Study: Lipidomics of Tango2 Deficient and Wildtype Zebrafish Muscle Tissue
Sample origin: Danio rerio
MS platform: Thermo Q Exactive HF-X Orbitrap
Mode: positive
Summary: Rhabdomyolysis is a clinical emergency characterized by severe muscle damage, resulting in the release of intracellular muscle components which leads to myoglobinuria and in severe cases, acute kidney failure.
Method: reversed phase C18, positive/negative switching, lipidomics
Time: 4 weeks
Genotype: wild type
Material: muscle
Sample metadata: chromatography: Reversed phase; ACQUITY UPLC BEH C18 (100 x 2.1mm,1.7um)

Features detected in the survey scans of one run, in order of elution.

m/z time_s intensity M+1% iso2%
980.2776 771 7.0e6 - -
971.7942 771 6.6e6 97 71
815.6185 771 5.7e6 - -
909.6383 773 7.5e7 67 30
819.6510 773 3.4e7 57 -
645.6376 773 3.1e7 - -
541.4257 773 2.1e7 45 -
867.7484 773 1.9e7 - -
972.7424 773 1.9e7 70 -
335.2582 773 1.7e7 30 -
611.4677 773 1.5e7 - -
218.8187 773 1.2e7 - -
958.7862 773 1.0e7 - -
984.8010 773 8.9e6 - -
1000.7727 773 7.1e6 - -
626.6258 773 6.1e6 - -
817.6513 773 5.9e6 - -
948.7773 773 5.3e6 - -
259.2058 773 4.5e6 - -
241.1952 773 4.5e6 - -
921.6944 774 5.0e7 44 -
675.5929 774 3.0e7 56 -
874.7475 774 2.6e7 - -
712.6812 774 2.3e7 44 -
943.6795 774 2.0e7 59 -
842.6333 774 8.7e6 - -
950.7246 774 6.7e6 - -
956.8010 774 4.3e6 - -
650.6449 775 4.6e7 45 -
642.6180 775 2.8e7 40 -
643.4721 775 2.3e7 50 -
850.7488 775 1.9e7 44 -
694.6717 775 1.7e7 44 -
278.2843 775 1.6e7 - -
959.6544 775 1.0e7 60 -
817.7169 777 6.5e7 - -
565.4256 777 6.1e7 41 -
946.7258 777 5.4e7 - -
581.4570 777 5.1e7 36 -
867.6482 777 4.5e7 50 -
813.5700 777 2.1e7 56 -
883.6225 777 2.0e7 - -
866.6998 777 9.9e6 - -
893.7658 777 9.3e6 61 -
993.6950 777 7.5e6 - -
906.7667 777 6.3e6 - -
1202.3362 777 5.1e6 - -
702.6234 777 4.8e6 - -
1467.9314 777 4.4e6 - -
269.2266 778 6.2e7 24 -
668.6557 778 6.0e7 49 12
624.6300 778 3.6e7 53 -
860.6894 778 3.4e7 - -
591.4414 778 3.0e7 33 -
900.7653 778 2.6e7 53 -
614.4869 778 1.6e7 - -
881.6647 778 1.3e7 66 -
868.7507 778 1.1e7 - -
883.7360 778 1.1e7 - -
654.6394 778 8.5e6 - -
537.3942 778 7.5e6 - -
772.6475 778 5.7e6 - -
769.6346 778 5.2e6 - -
517.4257 779 7.7e7 36 -
621.4876 779 7.2e7 43 -
698.6663 779 6.5e7 50 11
644.6346 779 6.1e7 - -
795.6508 779 4.6e7 61 19
786.6628 779 3.9e7 - -
926.7263 779 3.5e7 65 -
680.6555 779 2.9e7 63 -
606.6187 779 2.5e7 38 -
662.6448 779 2.2e7 50 -
1443.9337 779 1.7e7 96 46
817.6302 779 1.6e7 - -
875.7527 779 1.4e7 - -
843.7091 779 1.2e7 - -
1054.2985 779 8.0e6 - -
828.7168 779 7.9e6 - -
639.4993 779 7.2e6 - -
1460.9618 779 7.0e6 85 -
368.4254 779 6.5e6 - -
1012.7947 779 6.1e6 - -
637.4829 779 5.7e6 - -
362.3266 779 5.4e6 - -
938.7805 781 3.7e7 61 33
949.7878 781 3.0e7 73 -
623.5036 781 2.9e7 - -
923.7722 781 2.6e7 74 37
1493.9508 781 1.5e7 90 -
760.6453 781 1.3e7 45 -
809.7070 781 1.2e7 - -
957.7776 781 1.1e7 - -
646.6475 781 9.0e6 - -
1510.9761 781 6.3e6 75 -
561.4520 781 5.9e6 - -
991.8029 781 5.3e6 - -
935.6539 782 4.9e7 69 28
559.4728 782 3.4e7 38 -
959.7935 782 3.0e7 51 -
985.8093 782 2.8e7 55 -
970.7515 782 2.2e7 55 23
834.7196 782 1.7e7 74 -
943.7997 782 1.6e7 72 -
969.8124 782 1.6e7 70 -
807.6500 782 1.5e7 - -
926.7858 782 1.4e7 - -
933.7788 782 1.1e7 - -
955.7512 782 1.1e7 90 -
529.4255 782 1.0e7 - -
829.6323 782 8.4e6 - -
652.6550 782 6.9e6 - -
849.7369 782 6.6e6 - -
748.6465 782 6.2e6 - -
988.7951 782 5.4e6 - -
895.7381 783 3.1e7 59 -
636.6292 783 3.0e7 54 -
600.6086 783 2.7e7 53 -
555.4413 783 1.5e7 39 -
855.6490 783 1.4e7 52 27
984.8786 783 7.9e6 - -
968.7496 783 7.0e6 - -
588.6076 783 6.4e6 - -
1519.9624 783 6.4e6 66 -
976.7398 783 6.4e6 - -
658.6110 783 6.0e6 - -
816.6489 783 4.7e6 - -
543.4414 785 9.1e7 40 -
821.6663 785 8.6e7 60 -
862.7479 785 6.1e7 59 -
947.7139 785 3.5e7 - -
869.7220 785 3.2e7 42 -
843.6483 785 3.2e7 42 -
589.4832 785 2.7e7 48 -
669.4878 785 2.6e7 44 -
563.4098 785 2.0e7 - -
969.6965 785 1.8e7 69 -
774.6615 785 1.6e7 52 -
859.6232 785 1.3e7 64 -
563.4671 785 1.2e7 28 -
395.3524 785 1.0e7 - -
853.6909 785 8.6e6 - -
668.6181 785 8.4e6 43 -
523.4723 785 7.9e6 - -
818.6306 785 7.6e6 - -
1076.8063 785 7.2e6 - -
649.6331 785 5.7e6 - -
881.7600 786 2.8e7 59 -
808.7034 786 2.5e7 - -
836.7320 786 2.2e7 59 -
633.5825 786 2.1e7 34 -
751.6247 786 1.8e7 - -
549.4883 786 1.8e7 - -
664.6597 786 1.5e7 61 -
617.4573 786 1.3e7 37 -
845.7251 786 1.2e7 - -
607.5659 786 1.1e7 - -
1469.9490 786 8.1e6 94 -
907.7771 786 8.0e6 78 -
349.2740 786 7.0e6 - -
615.4991 787 5.1e7 45 -
575.5038 787 4.5e7 40 -
682.6728 787 2.8e7 56 18
1102.8223 787 2.7e7 74 -
897.7529 787 2.2e7 - -
717.6194 787 2.0e7 48 -
735.6279 787 8.7e6 - -
909.6947 787 6.2e6 - -
341.3051 787 5.7e6 - -
647.6503 787 5.2e6 - -
950.7508 789 2.5e7 68 -
702.6774 789 7.2e6 - -
751.5862 789 4.6e6 - -
911.6528 790 5.8e7 65 31
869.7503 790 5.8e7 56 -
855.6861 790 5.0e7 67 -
920.3100 790 2.7e7 93 89
946.7501 790 2.2e7 67 -
931.7468 790 1.9e7 - -
1764.4169 790 1.3e7 55 -
521.4357 790 1.3e7 43 -
777.6017 790 1.2e7 - -
803.6183 790 1.1e7 73 -
791.6185 790 9.3e6 78 -
763.5880 790 9.0e6 45 -
1763.4139 790 7.1e6 - -
1769.3743 790 6.8e6 - -
749.5746 790 6.2e6 - -
973.8042 790 6.0e6 - -
222.8057 790 4.5e6 - -
879.7029 791 3.0e7 64 -
904.7311 791 2.6e7 - -
1055.2996 791 1.0e7 104 60
829.6724 791 7.6e6 - -
336.2615 791 5.8e6 - -
923.7124 793 8.8e7 48 -
945.6955 793 2.2e7 - -
539.4104 793 9.2e6 - -
962.6722 793 7.2e6 - -
658.6500 794 8.2e7 46 -
531.4414 794 2.5e7 36 -
676.6615 794 2.4e7 39 -
809.6674 794 2.3e7 - -
973.7289 794 1.8e7 56 -
640.6392 794 9.7e6 - -
638.6469 794 9.7e6 - -
995.7089 794 7.1e6 - -
563.5040 794 6.8e6 - -
694.6718 794 5.5e6 - -
1445.9508 795 2.6e7 96 -
959.7914 795 2.2e7 - -
985.8105 795 1.5e7 100 -
933.7720 795 1.4e7 - -
978.7540 795 1.2e7 - -
961.8035 795 9.2e6 - -
1130.3174 795 8.1e6 - -
974.8157 795 7.3e6 - -
885.7497 795 6.6e6 - -
699.5963 795 6.3e6 - -
241.1952 795 5.8e6 - -
537.4882 795 5.6e6 - -
577.4826 795 4.9e6 - -
783.6487 795 4.6e6 - -
811.6743 795 4.5e6 - -
848.7344 796 3.9e7 52 -
695.5023 796 1.8e7 - -
696.5056 796 1.4e7 - -
686.6807 796 1.1e7 - -
961.6712 796 7.4e6 - -
607.4725 796 7.0e6 - -
882.7099 796 6.7e6 - -
1467.9344 796 6.1e6 - -
831.6519 796 6.0e6 - -
942.8020 796 5.6e6 - -
1023.7424 796 4.7e6 - -
614.6238 798 5.0e7 45 -
902.7801 798 2.6e7 - -
964.7955 798 2.3e7 70 -
581.4570 798 2.1e7 46 -
551.5040 798 2.0e7 - -
900.7685 798 1.8e7 - -
944.7495 798 1.6e7 - -
946.6984 798 1.6e7 - -
953.7443 798 1.5e7 - -
1462.9770 798 1.3e7 83 -
643.4733 798 1.3e7 52 -
830.6682 798 1.2e7 - -
689.6453 798 1.0e7 - -
934.7472 798 7.8e6 - -
1488.9915 798 6.1e6 - -
1517.9457 798 5.5e6 - -
605.5139 798 4.5e6 - -
1016.7714 799 9.2e7 72 -
650.6448 799 5.2e7 48 -
800.6769 799 4.5e7 - -
762.6611 799 3.3e7 52 13
1495.9645 799 2.4e7 96 -
671.5030 799 1.9e7 50 -
1471.9638 799 1.9e7 - -
282.2792 799 1.7e7 - -
493.4255 799 1.3e7 - -
883.7746 799 1.1e7 - -
1002.7905 799 9.8e6 - -
656.6526 799 9.5e6 - -
1512.9918 799 9.3e6 107 -
771.6507 799 9.1e6 55 -
602.6237 799 9.0e6 - -
1522.9829 799 8.2e6 58 -
999.7422 799 5.3e6 - -
583.4725 801 8.2e7 43 -
559.4729 801 7.1e7 45 -
822.7190 801 4.8e7 62 -
857.6636 801 3.1e7 50 -
926.7279 801 2.7e7 54 -
876.7639 801 2.1e7 59 -
924.7499 801 1.8e7 - -
660.6624 801 1.6e7 48 -
751.6249 801 1.5e7 - -
927.7904 801 1.1e7 73 -
846.7339 801 6.7e6 - -
909.7434 801 5.0e6 - -
489.3948 801 4.3e6 - -
517.4257 802 3.8e7 32 -
860.7091 802 2.9e7 - -
885.6383 802 2.0e7 60 24
574.4919 803 8.3e7 - -
869.6641 803 6.3e7 59 -
519.4414 803 3.9e7 37 -
951.8029 803 3.8e7 71 32
797.6659 803 3.6e7 61 26
857.7516 803 2.7e7 51 20
903.7845 803 1.3e7 - -
610.4916 803 7.3e6 - -
860.6249 803 5.7e6 - -
619.4726 805 9.0e7 50 -
921.6950 805 7.8e7 67 -
591.4412 805 4.7e7 53 -
925.7872 805 3.9e7 71 -
577.5198 805 3.5e7 - -
920.7436 805 2.8e7 - -
937.6694 805 2.5e7 64 -
603.5347 805 2.4e7 - -
940.7966 805 1.9e7 52 -
649.5179 805 1.7e7 42 -
972.7686 805 1.5e7 47 -
898.7578 805 1.0e7 - -
819.6481 805 8.2e6 - -
1521.9810 805 8.0e6 - -
552.5073 805 7.5e6 - -
957.7693 805 7.4e6 - -
369.3519 805 6.5e6 - -
911.7102 805 6.4e6 - -
1489.9948 805 6.1e6 - -
678.6755 805 6.1e6 - -
696.6867 805 5.9e6 69 -
285.2218 805 4.3e6 - -
861.6974 806 9.5e7 - -
928.7380 806 6.8e7 63 31
585.4884 806 5.7e7 - -
949.7282 806 5.7e7 56 -
717.6187 806 5.6e7 48 19
1042.7868 806 5.2e7 84 35
971.7118 806 2.8e7 68 -
669.4871 806 2.0e7 62 -
883.6800 806 1.9e7 65 -
561.4866 806 1.4e7 34 -
1472.9688 806 1.4e7 - -
987.8236 806 1.0e7 - -
672.6648 806 8.1e6 - -
987.6844 806 7.6e6 - -
884.7766 806 7.4e6 - -
697.5166 806 6.4e6 - -
620.5334 806 5.3e6 - -
556.4454 806 4.6e6 - -
845.6635 807 4.2e7 58 -
646.6507 807 3.3e7 54 -
776.6774 807 3.3e7 47 -
871.7385 807 2.9e7 31 -
952.7407 807 2.5e7 - -
664.6609 807 5.9e6 - -
481.4255 807 5.5e6 - -
871.6791 809 9.6e7 59 -
870.7345 809 3.1e7 - -
831.6869 809 3.0e7 80 -
887.6539 809 2.8e7 59 -
995.3327 809 2.6e7 80 -
994.3318 809 2.0e7 - -
652.6608 809 2.0e7 - -
634.6499 809 1.7e7 - -
805.6717 809 1.4e7 50 -
861.6402 809 1.2e7 - -
845.7230 809 9.9e6 - -
673.5192 809 8.9e6 55 -
1128.3180 809 8.8e6 - -
856.7072 809 8.8e6 - -
593.5132 809 7.5e6 - -
909.6953 809 5.8e6 - -
1018.7848 810 3.9e7 - -
882.7320 810 2.8e7 56 -
218.8241 810 1.8e7 - -
578.5231 810 1.5e7 - -
604.5384 810 1.0e7 - -
617.5146 811 3.4e7 39 -
1767.4468 811 1.1e7 - -
873.7533 811 9.6e6 - -
507.4414 811 8.8e6 - -
1742.4332 811 8.7e6 74 -
913.7809 811 7.7e6 - -
805.6354 811 7.5e6 - -
521.4364 811 6.7e6 - -
820.6515 811 5.3e6 - -
765.6021 811 5.3e6 72 -
791.6213 811 5.2e6 - -
1450.9722 811 4.3e6 - -
916.7946 813 6.4e7 68 23
857.7033 813 4.4e7 68 -
591.4988 813 2.9e7 43 -
913.6691 813 2.8e7 78 32
779.6183 813 9.7e6 - -
1464.9933 813 9.2e6 86 -
1068.8050 813 9.0e6 64 -
793.6349 813 6.7e6 - -
1491.0067 813 6.7e6 - -
967.8081 813 5.2e6 - -
263.2372 813 4.8e6 - -
838.7452 813 4.8e6 - -
864.7656 814 6.5e7 54 -
218.8205 814 2.2e7 - -
952.7790 814 1.5e7 - -
847.7379 814 1.1e7 - -
932.7635 814 1.1e7 - -
542.4293 814 6.5e6 - -
963.6829 814 6.0e6 - -
647.5036 815 9.2e7 54 -
802.6930 815 7.9e7 53 -
874.7315 815 4.3e7 - -
975.7432 815 4.1e7 74 -
1447.9641 815 3.1e7 65 -
947.7115 815 2.1e7 62 -
695.5044 815 1.8e7 40 -
